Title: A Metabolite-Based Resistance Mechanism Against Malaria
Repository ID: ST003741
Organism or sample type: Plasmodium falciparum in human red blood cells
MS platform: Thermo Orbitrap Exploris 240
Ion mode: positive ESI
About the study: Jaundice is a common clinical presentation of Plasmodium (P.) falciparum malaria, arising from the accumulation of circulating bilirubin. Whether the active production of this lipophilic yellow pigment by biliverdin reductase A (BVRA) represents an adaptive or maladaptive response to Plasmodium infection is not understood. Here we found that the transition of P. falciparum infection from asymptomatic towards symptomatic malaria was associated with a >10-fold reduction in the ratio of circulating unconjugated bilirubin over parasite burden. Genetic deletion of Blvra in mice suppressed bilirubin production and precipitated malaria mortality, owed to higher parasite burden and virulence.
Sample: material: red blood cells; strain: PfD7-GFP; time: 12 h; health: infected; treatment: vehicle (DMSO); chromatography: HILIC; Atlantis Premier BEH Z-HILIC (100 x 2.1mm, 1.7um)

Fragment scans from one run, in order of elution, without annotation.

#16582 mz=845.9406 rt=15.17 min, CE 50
mass	110.071	120.081	129.102	93.044
rel_int	100	40	27	17

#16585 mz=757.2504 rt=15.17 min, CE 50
mass	654.352	538.226	693.384	505.295	637.328	553.311
rel_int	100	88	75	64	63	63

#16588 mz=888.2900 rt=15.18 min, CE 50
mass	110.072	120.081	129.102	370.999
rel_int	100	38	36	26

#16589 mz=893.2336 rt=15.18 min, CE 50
mass	654.355	767.435	428.964	720.371	547.435
rel_int	100	98	57	56	55

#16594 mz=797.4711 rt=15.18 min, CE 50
mass	654.359	767.441	637.330	467.190	553.312	466.278	655.364	538.227	749.439	621.341	554.288	772.432	524.247	768.443	425.213	656.370	682.398	566.296	497.209	513.239	607.357	428.259	542.291	636.841	484.285
rel_int	100	94	43	42	42	35	34	34	33	32	29	28	28	27	25	22	22	22	21	21	21	20	20	20	18

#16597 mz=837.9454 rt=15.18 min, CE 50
mass	110.071	656.148	228.437	228.002	370.509
rel_int	100	63	62	56	50

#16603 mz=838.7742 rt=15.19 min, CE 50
mass	110.071	120.081	589.143	129.103	356.248
rel_int	100	45	29	28	25

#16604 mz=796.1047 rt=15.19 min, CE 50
mass	704.428
rel_int	100

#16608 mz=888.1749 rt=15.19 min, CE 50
mass	110.071	129.102	444.508	708.301
rel_int	100	32	22	21

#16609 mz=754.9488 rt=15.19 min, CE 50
mass	94.365	228.418	89.130	170.464	135.223	303.788	374.010	195.269	130.269	134.105
rel_int	100	92	84	81	78	77	77	77	75	69

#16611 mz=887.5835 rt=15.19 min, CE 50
mass	110.071	120.081	114.141	129.101	411.226
rel_int	100	46	29	27	27

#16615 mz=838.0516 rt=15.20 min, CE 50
mass	110.071	148.824	108.098	192.815	164.827
rel_int	100	55	44	38	38

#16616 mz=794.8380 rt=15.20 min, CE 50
mass	454.465	117.935	367.541	162.405	131.492	190.358
rel_int	100	89	87	81	79	79

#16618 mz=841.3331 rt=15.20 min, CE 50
mass	654.358	767.441	553.311	768.449	772.422	467.189	656.368	524.248	813.420	820.487	655.360	749.445	637.321	466.277	772.925	814.424	693.381	400.160	750.427	538.223	554.292	412.222	769.432
rel_int	100	84	41	39	38	36	30	28	27	27	27	26	25	22	21	21	20	20	20	20	19	18	18

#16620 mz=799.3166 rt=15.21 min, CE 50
mass	767.448	577.332
rel_int	100	78

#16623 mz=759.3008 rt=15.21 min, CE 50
mass	757.299	527.638	585.114	401.305	675.650	426.379	614.642	750.604	664.196	475.381	674.861	612.373	525.498	421.441	458.839	737.425	510.002	690.879	476.125	587.138
rel_int	100	79	78	77	73	72	70	69	68	68	68	65	64	64	63	63	61	60	59	59

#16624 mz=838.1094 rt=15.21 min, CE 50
mass	110.071	171.282	119.742	121.493
rel_int	100	49	47	45

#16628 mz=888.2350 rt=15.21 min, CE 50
mass	110.072	129.102	221.169	591.183
rel_int	100	33	28	26

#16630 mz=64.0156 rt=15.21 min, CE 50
mass	57.006	46.594	49.779
rel_int	100	86	77

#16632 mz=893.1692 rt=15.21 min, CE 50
mass	654.349
rel_int	100

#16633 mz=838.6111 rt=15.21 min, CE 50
mass	110.071	120.080	547.588	739.958	94.870
rel_int	100	49	34	33	31

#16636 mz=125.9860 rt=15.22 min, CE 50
mass	84.960	108.044	90.094
rel_int	100	66	65

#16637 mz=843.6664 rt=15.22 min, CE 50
mass	767.443	654.354	553.310	827.680	471.667
rel_int	100	40	39	36	31

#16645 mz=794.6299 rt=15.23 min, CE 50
mass	481.297	110.071	219.512
rel_int	100	97	85

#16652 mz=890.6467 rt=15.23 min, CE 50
mass	654.356	767.442	553.308	768.442	749.442	866.509	772.426	656.369	655.363	467.189	772.932	441.193	820.484	791.408	524.248	795.403	813.418	484.285	637.333	554.305	538.227	867.508	621.347	840.443	546.262	636.845
rel_int	100	88	45	38	36	34	34	29	29	28	27	23	23	21	21	20	20	19	19	18	18	18	18	18	17	16

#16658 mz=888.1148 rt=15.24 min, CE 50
mass	110.071	129.102	282.774	108.077
rel_int	100	31	24	24

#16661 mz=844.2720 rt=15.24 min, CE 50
mass	654.359	538.234	694.902	467.185
rel_int	100	87	76	68

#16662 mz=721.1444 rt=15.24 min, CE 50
mass	686.311
rel_int	100

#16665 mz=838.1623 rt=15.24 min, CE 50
mass	110.072	235.164	148.195	110.354
rel_int	100	58	52	44

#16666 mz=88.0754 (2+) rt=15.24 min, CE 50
mass	88.076	70.065	43.018	134.965	94.512	98.662	103.963	41.809	40.225
rel_int	100	52	23	10	10	9	9	9	8
